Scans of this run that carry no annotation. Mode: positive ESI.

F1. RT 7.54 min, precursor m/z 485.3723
- large (50-100%): 184.076	424.249	204.976	473.203	483.358
- medium (15-50%): 321.277	193.101	202.065	107.082	189.098	364.963	260.998	187.119	199.151	187.034	111.065	177.129	335.184

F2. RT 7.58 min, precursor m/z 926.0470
- large (50-100%): 484.224	597.305	371.137
- medium (15-50%): 456.230	668.341	485.221	183.150	739.373	372.144	143.115	343.144
- small (0-15%): 598.309	274.083	171.114	260.161	341.220	754.459	203.143

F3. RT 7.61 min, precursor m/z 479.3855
- large (50-100%): 165.091
- medium (15-50%): 205.123	177.088
- small (0-15%): 155.009	231.141	191.106	98.981	189.125	109.099	123.117	149.097	95.084	203.101	189.097	166.093	425.335	203.140	137.127

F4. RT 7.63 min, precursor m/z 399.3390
- large (50-100%): 137.058	177.091
- medium (15-50%): 399.334	163.075	191.106	148.961
- small (0-15%): 133.969	115.963	138.066	247.929	109.063	135.973	176.083	250.944	337.203	95.084	289.945	379.315

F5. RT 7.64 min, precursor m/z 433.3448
- large (50-100%): 255.210	273.221
- medium (15-50%): 256.214	161.133	147.114	274.227	415.318
- small (0-15%): 177.092	105.070	173.133	137.059	145.102	199.148	163.110	253.197	107.086	133.101	195.065

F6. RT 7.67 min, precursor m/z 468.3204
- large (50-100%): 327.290
- medium (15-50%): 155.008	98.984	296.292	328.294
- small (0-15%): 173.022	149.092	147.109	142.023	175.110	297.303	159.110	109.099	190.135	253.249	271.256	247.165	97.102

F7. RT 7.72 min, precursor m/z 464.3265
- large (50-100%): 292.299
- medium (15-50%): 293.303	310.309
- small (0-15%): 155.012	149.096	390.285	311.316	152.064	151.076	98.983	446.304	462.286	337.274	182.079	97.098	136.069	203.107	403.254

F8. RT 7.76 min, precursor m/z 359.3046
- large (50-100%): 149.133	107.085	135.116	95.084	163.147	161.133	109.100	121.101
- medium (15-50%): 133.100	177.127	175.149	195.137	123.115	136.119	217.195	93.070	105.068	149.095

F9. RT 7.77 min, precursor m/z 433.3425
- large (50-100%): 271.206	253.196
- medium (15-50%): 289.217	272.212	147.117
- small (0-15%): 173.132	254.195	143.085	161.131	145.101	197.131	187.149	290.220	273.218	159.117	255.213	171.121	371.205

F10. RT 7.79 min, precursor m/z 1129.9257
- large (50-100%): 359.294
- medium (15-50%): 360.299	341.282	323.275
- small (0-15%): 342.288	195.140	163.152	361.303	191.178	209.155	249.184	205.160	263.200	223.171	217.194	245.223	377.310	324.282

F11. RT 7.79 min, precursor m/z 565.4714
- large (50-100%): 359.297
- medium (15-50%): 195.136	177.163	135.113	341.281	323.276	360.300	163.147	209.158
- small (0-15%): 189.166	149.130	175.145	109.101	249.184	95.085	131.080	121.099	159.119

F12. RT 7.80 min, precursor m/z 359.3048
- large (50-100%): 149.131	135.116	121.100	109.100	107.085
- medium (15-50%): 163.147	95.085	133.100	189.164	161.133	147.116	195.138	175.149	177.162	105.068	93.069	203.179	177.126

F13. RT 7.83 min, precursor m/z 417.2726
- large (50-100%): 137.060	315.229	177.090
- medium (15-50%): 357.240	339.228	191.103	187.149	370.311	189.162	109.100	135.113	213.163	119.085	149.130	241.197	359.293	178.093	215.182

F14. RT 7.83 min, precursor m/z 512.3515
- large (50-100%): 184.073	236.092
- medium (15-50%): 494.330	341.283	177.127	149.132	323.272	136.039	135.115	250.110	318.168	121.100	163.147	154.049	104.106	191.145	107.085
- small (0-15%): 161.132

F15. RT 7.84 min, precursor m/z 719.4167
- large (50-100%): 717.374	441.171
- medium (15-50%): 519.290	491.261	442.178	369.194
- small (0-15%): 335.264	259.207	359.286	371.195	149.128	333.242	341.275	492.265	127.034	243.083	250.113	251.128

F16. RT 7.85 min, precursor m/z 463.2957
- large (50-100%): 337.272
- medium (15-50%): 338.280	98.984
- small (0-15%): 95.085	155.010	127.017	183.042	151.077	109.100	149.094	121.102	107.084	175.151	137.131	245.231	147.113	163.148	93.068

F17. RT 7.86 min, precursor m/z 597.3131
- large (50-100%): 227.070
- medium (15-50%): 286.144	112.076	312.160	169.065	199.075	313.161	201.052
- small (0-15%): 135.041	228.073	197.058	175.040	260.127	141.071	287.146	253.091	159.046	164.104

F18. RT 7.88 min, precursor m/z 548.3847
- large (50-100%): 184.073
- small (0-15%): 104.106	185.078	365.299	146.060	530.338	257.011	105.067	163.149	255.148	275.015	180.103	483.225	271.143	473.210	415.225	225.072	124.999

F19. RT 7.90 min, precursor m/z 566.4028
- large (50-100%): 165.091
- small (0-15%): 427.357	166.094	205.122	428.361	191.107	151.076	177.090	358.286	179.105	426.352	371.296	137.096	219.136	146.062	109.100

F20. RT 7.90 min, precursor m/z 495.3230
- large (50-100%): 155.010
- medium (15-50%): 98.982
- small (0-15%): 184.073	229.046	173.022	353.306	109.097	157.014	95.085	165.090	165.163	156.134	454.379	168.094	147.116	154.932	145.085	121.096

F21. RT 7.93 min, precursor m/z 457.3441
- large (50-100%): 149.095	165.093	175.115	455.392	121.099
- medium (15-50%): 421.307	107.085	109.100	176.974	158.097	337.263	144.088	455.325	195.122	199.144	187.148	337.205	175.152

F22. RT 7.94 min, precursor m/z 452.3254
- large (50-100%): 280.299
- medium (15-50%): 281.306	298.310
- small (0-15%): 128.103	299.313	137.049	137.061	378.273	155.010	177.095	174.113	121.102	191.108	109.101	175.150	282.297	147.116	133.097

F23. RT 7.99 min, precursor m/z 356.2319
- large (50-100%): 135.043
- medium (15-50%): 131.048	103.055
- small (0-15%): 157.066	161.057	136.045	275.148	185.101	211.111	175.077	143.089	215.110	255.137	119.086	135.114	185.055	213.091	159.079

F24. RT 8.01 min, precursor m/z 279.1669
- large (50-100%): 149.023
- medium (15-50%): 275.152
- small (0-15%): 150.025	257.142	121.025	239.130	276.153	233.102	95.038	227.027	184.929	81.959	121.101	220.057	190.059

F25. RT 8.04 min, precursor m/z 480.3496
- large (50-100%): 275.152
- medium (15-50%): 276.157	165.091	293.162	257.143
- small (0-15%): 149.097	239.133	298.168	203.107	277.160	279.237	231.139	311.184	441.337	394.277	150.098	258.145	177.089

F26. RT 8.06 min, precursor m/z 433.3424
- large (50-100%): 273.222	161.132
- medium (15-50%): 255.211	274.225
- small (0-15%): 162.135	147.115	415.321	107.085	256.217	135.113	145.101	163.111	271.204	159.117	275.226	121.101	105.070	171.115

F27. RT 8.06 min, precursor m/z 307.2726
- large (50-100%): 149.095
- medium (15-50%): 150.099
- small (0-15%): 121.100	109.101	105.070	95.081	133.101	151.112	119.085	123.118	93.067	135.122	81.070	163.146	149.034	172.954	189.130	159.116

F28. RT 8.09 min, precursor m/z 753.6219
- large (50-100%): 359.294
- medium (15-50%): 360.298	341.284
- small (0-15%): 323.274	195.137	149.132	249.185	263.201	209.154	163.148	177.163	135.116	245.227	235.169	181.121	223.170	342.286	205.158

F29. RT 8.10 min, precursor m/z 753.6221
- large (50-100%): 359.295
- medium (15-50%): 360.298	341.284
- small (0-15%): 195.138	323.274	149.132	249.185	163.148	263.201	209.154	177.164	135.116	245.226	342.287	181.122	223.170	191.179	235.170

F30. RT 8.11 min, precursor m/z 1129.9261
- large (50-100%): 359.294
- medium (15-50%): 360.297
- small (0-15%): 341.284	323.273	195.138	342.288	249.185	223.169	361.301	263.201	209.154	245.227	149.132	177.163	163.148	191.179	169.122	237.185

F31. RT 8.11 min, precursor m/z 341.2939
- large (50-100%): 323.273	213.165	187.149	159.118	133.100
- medium (15-50%): 109.100	229.196	119.084	173.133	135.116	215.178	175.150	147.115	107.086	185.134	145.102	161.132	199.147

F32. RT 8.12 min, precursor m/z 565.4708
- large (50-100%): 359.294
- medium (15-50%): 149.132	135.116	195.138	360.298	163.147	249.185	323.271	209.153	341.284	177.163	263.201
- small (0-15%): 181.123	121.100	109.099	177.127	203.179	191.178

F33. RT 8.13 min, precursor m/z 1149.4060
- large (50-100%): 399.287	359.295
- medium (15-50%): 755.527	360.299	773.539
- small (0-15%): 400.290	756.531	341.284	774.544	357.279	791.545	757.536	1114.812	557.913	1113.803	195.139	263.201	163.149

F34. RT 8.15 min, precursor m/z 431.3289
- large (50-100%): 299.237	151.075	273.222	187.147	255.210	395.295	133.100	413.303
- medium (15-50%): 173.132	191.106	281.227	147.117	161.130	300.242	145.099	185.132	317.249	241.196

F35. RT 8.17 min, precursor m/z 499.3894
- large (50-100%): 469.362	451.275
- medium (15-50%): 433.261	470.368	497.340	497.367	184.075	155.007	98.983	125.001	236.147
- small (0-15%): 229.093	337.261	227.098	397.237	104.105	203.054	228.111

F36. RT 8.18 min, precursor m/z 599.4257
- large (50-100%): 221.153
- medium (15-50%): 165.091	203.145	247.169	183.117	287.202
- small (0-15%): 222.158	171.118	157.100	166.095	185.131	145.100	211.146	133.101	391.267	147.081	155.087	365.249

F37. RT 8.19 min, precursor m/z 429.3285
- large (50-100%): 149.095	161.133	147.114	151.075	289.216	115.037
- medium (15-50%): 269.193	287.202	251.182	159.117	189.128	187.148	201.163	173.131	299.235	281.233	255.208	411.298

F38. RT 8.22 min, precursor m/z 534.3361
- large (50-100%): 104.106	184.075	149.015
- medium (15-50%): 476.348	124.996	123.081	98.976	498.266	365.307	130.999	477.998	165.095	189.125	316.889	475.342	485.303	199.042	518.260

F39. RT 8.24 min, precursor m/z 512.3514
- large (50-100%): 494.327	341.284
- medium (15-50%): 236.092	323.273	177.126	135.116	495.331	149.132	154.049	121.100	189.164	218.082	163.147	191.142	136.039	250.106
- small (0-15%): 147.117	276.121

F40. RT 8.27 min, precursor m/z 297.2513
- large (50-100%): 147.116	105.068
- medium (15-50%): 91.052	121.097	135.117	95.083	119.082	163.149	145.102
- small (0-15%): 186.223	99.078	107.083	165.124	148.120	131.084	106.071	153.125	79.052

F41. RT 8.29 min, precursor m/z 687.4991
- large (50-100%): 391.246
- medium (15-50%): 319.224	392.249
- small (0-15%): 393.255	331.225	353.198	320.222	321.239	189.006	332.240	354.165	133.103	317.150	341.224	316.319	191.006	319.166	220.148

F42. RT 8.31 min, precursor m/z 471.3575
- large (50-100%): 152.070	321.276
- medium (15-50%): 165.090	135.120	134.056	318.288	469.232	203.105	161.132	196.062	178.045	167.068	153.075	166.943	291.230	452.338	228.192	147.078

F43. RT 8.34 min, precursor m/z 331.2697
- large (50-100%): 119.085
- medium (15-50%): 120.088
- small (0-15%): 95.089	212.233	311.310	104.057	215.178	94.070

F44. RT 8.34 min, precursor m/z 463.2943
- large (50-100%): 149.097	145.103
- medium (15-50%): 337.277	151.076	451.231	135.112	207.053	331.172	205.126	251.077	156.069	81.067	218.076	121.062	183.038	337.173	155.063	149.135

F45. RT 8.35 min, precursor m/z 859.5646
- large (50-100%): 505.306	493.320	433.332	155.069	292.231	413.206	199.101	471.347	521.317	153.059	429.305	445.285	562.285	317.243	291.220

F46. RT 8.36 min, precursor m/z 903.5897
- large (50-100%): 471.326	470.340	364.181	472.334	391.255	397.262	473.277	605.336	489.258
- medium (15-50%): 165.091	203.177	249.135

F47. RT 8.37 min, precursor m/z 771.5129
- large (50-100%): 397.270	391.247	354.202	445.383
- medium (15-50%): 641.433	375.236	401.221	520.383	472.350	415.281	292.228	293.173	333.157	623.399	151.076	283.210	436.327	625.411

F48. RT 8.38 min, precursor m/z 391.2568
- large (50-100%): 331.226	225.038
- medium (15-50%): 161.082	147.113	109.103	204.977	215.179	229.923	191.103	81.068	128.078

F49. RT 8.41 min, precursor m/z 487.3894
- large (50-100%): 250.070
- medium (15-50%): 232.060	251.076	449.260
- small (0-15%): 431.245	464.224	485.322	484.355	164.033	485.366	166.050	153.043	162.091	433.280	405.151	342.308	337.268	413.234

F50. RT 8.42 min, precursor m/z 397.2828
- large (50-100%): 161.096	133.103	155.070	382.263	185.138	117.073	151.112
- medium (15-50%): 351.344	107.085	215.061	115.056	176.982	188.964	163.147	173.130	91.045	395.172

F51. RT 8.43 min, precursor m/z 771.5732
- large (50-100%): 397.270
- medium (15-50%): 398.274
- small (0-15%): 399.277	357.277	339.271	449.254

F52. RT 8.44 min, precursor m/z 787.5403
- large (50-100%): 785.466
- medium (15-50%): 449.256
- small (0-15%): 450.259	431.249	413.239	432.254	184.074	397.266	451.262	398.273	727.458	455.316	487.335	472.269	488.372	473.274

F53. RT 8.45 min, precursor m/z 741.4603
- large (50-100%): 683.430	449.255	335.256	684.417
- medium (15-50%): 229.125	579.340	450.263	685.438

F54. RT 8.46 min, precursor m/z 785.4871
- large (50-100%): 449.261	457.336	728.463	751.531
- medium (15-50%): 413.228	155.070	339.212	135.111	361.274	727.480	229.155	285.114	325.155	343.819	727.419	159.119	184.071

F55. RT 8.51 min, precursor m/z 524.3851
- large (50-100%): 184.073
- medium (15-50%): 104.106
- small (0-15%): 185.076	124.999	341.305	506.361	86.095	258.111	507.364

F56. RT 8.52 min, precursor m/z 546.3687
- large (50-100%): 487.279
- medium (15-50%): 104.106	488.282	146.981	341.306
- small (0-15%): 489.287	184.071	105.112	342.311	506.361	443.245	216.978	254.996	247.202	240.106	334.963	495.225	164.992

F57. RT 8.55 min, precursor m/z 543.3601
- large (50-100%): 487.280	104.105
- medium (15-50%): 341.305
- small (0-15%): 184.075	216.981	86.098	506.357	146.977	488.288	541.338	193.125	176.992	121.067	247.208	291.223	147.080	311.297	334.947

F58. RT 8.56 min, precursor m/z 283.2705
- large (50-100%): 107.084	135.116	121.100	95.085
- medium (15-50%): 109.100	93.069	149.132	163.148	97.065	139.111	111.081	191.178	97.100
- small (0-15%): 81.068	177.163	125.097	105.068	247.245

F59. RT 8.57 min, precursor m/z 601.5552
- large (50-100%): 265.252	247.242	283.263
- medium (15-50%): 266.256	149.132	135.116	153.127	181.158	163.148	167.142	177.164
- small (0-15%): 139.111	248.246	195.174	284.266	191.179	209.190	213.184

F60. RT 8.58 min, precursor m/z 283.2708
- large (50-100%): 107.085	121.100	135.115	95.085	93.069
- medium (15-50%): 109.100	97.064	149.132	111.079	91.053	97.100	125.094	139.111	163.147	177.163
- small (0-15%): 191.180	153.127	111.115

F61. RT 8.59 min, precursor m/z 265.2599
- large (50-100%): 93.069	107.085	135.116	95.085	121.101	109.102	149.131
- medium (15-50%): 247.242	91.053	163.147	79.053	111.080	97.063	81.067	139.110	205.196	177.165	125.094

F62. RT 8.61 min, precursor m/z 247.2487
- large (50-100%): 107.084	95.084	121.100	93.069	135.118
- medium (15-50%): 149.132	91.053	81.069	163.144	191.180	177.162	105.069
- small (0-15%): 123.117	79.052	109.095	92.057	164.150	96.091

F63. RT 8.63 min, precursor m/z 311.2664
- large (50-100%): 95.085	109.100
- medium (15-50%): 93.069	121.101	135.117	107.084	91.054
- small (0-15%): 96.084	149.136	292.266	151.144	105.068	97.064	97.098	109.073	264.264	81.066	157.016

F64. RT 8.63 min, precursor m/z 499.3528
- large (50-100%): 335.255
- medium (15-50%): 481.328	336.258
- small (0-15%): 482.334	317.244	480.319	187.071	318.249	483.340	337.258	497.361	481.247	195.102	186.067	336.218	184.074	327.188	191.106

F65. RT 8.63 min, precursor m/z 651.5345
- large (50-100%): 351.251
- medium (15-50%): 352.253
- small (0-15%): 323.255	355.191	324.258	353.256	336.176

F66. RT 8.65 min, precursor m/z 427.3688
- large (50-100%): 165.091
- medium (15-50%): 205.122
- small (0-15%): 166.094	339.223	137.095	357.230	163.075	191.107	109.100	177.092	190.098	151.076	321.212	206.127	340.232	167.096	187.114	179.109

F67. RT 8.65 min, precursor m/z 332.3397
- large (50-100%): 240.267
- medium (15-50%): 91.054	241.271
- small (0-15%): 119.083	93.071	240.226	92.055	81.072	309.175	330.325	301.161	96.091	220.204	95.088	151.071	181.064	284.219	123.069

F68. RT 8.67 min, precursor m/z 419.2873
- large (50-100%): 137.059
- medium (15-50%): 317.249	339.225	357.237	109.102	203.107	136.036	183.067	149.097	340.219	359.255	175.072	219.138	341.208	295.152	155.015	318.253	177.091

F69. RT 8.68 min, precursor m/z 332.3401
- large (50-100%): 240.267	91.053
- medium (15-50%): 241.272
- small (0-15%): 119.083	257.225	303.205	295.199	183.997	276.020

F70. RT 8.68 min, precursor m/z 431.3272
- large (50-100%): 271.206	289.216	161.132
- medium (15-50%): 253.196	151.075	272.209	162.134	290.221
- small (0-15%): 191.104	147.117	413.302	254.198	165.091	145.100	163.113	149.130	157.102	213.165

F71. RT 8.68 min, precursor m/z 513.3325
- large (50-100%): 341.305
- medium (15-50%): 342.308	155.009
- small (0-15%): 173.022	98.984	343.312	123.116	267.268	202.164	285.275	133.085	109.097	88.071	252.087	161.101	341.183	511.307	96.086

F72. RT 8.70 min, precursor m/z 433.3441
- large (50-100%): 289.216	161.132
- medium (15-50%): 271.206	253.196	290.221
- small (0-15%): 162.133	147.119	133.100	177.091	254.200	105.067	272.211	151.076	121.101	135.114	159.117	107.083	119.085

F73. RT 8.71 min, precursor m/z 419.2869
- large (50-100%): 137.059
- small (0-15%): 138.062	177.091	165.091	217.121	207.102	203.106	191.106	163.074	109.065	189.088	205.121	175.074	151.073	417.342	175.111	135.079	139.067

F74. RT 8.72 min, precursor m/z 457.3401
- large (50-100%): 165.091	321.280
- medium (15-50%): 271.207	161.133	145.098	253.196	189.165	455.307	147.120
- small (0-15%): 149.095	322.281	135.116	314.281	213.169	227.181	166.097	139.109	416.322

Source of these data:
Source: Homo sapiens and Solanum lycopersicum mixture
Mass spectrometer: maXis
Preparation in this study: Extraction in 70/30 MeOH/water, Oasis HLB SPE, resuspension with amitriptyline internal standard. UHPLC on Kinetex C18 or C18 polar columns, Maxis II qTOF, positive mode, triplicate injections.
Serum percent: 20
Extract: 70/30 methanol/water, SPE Oasis HLB
Material: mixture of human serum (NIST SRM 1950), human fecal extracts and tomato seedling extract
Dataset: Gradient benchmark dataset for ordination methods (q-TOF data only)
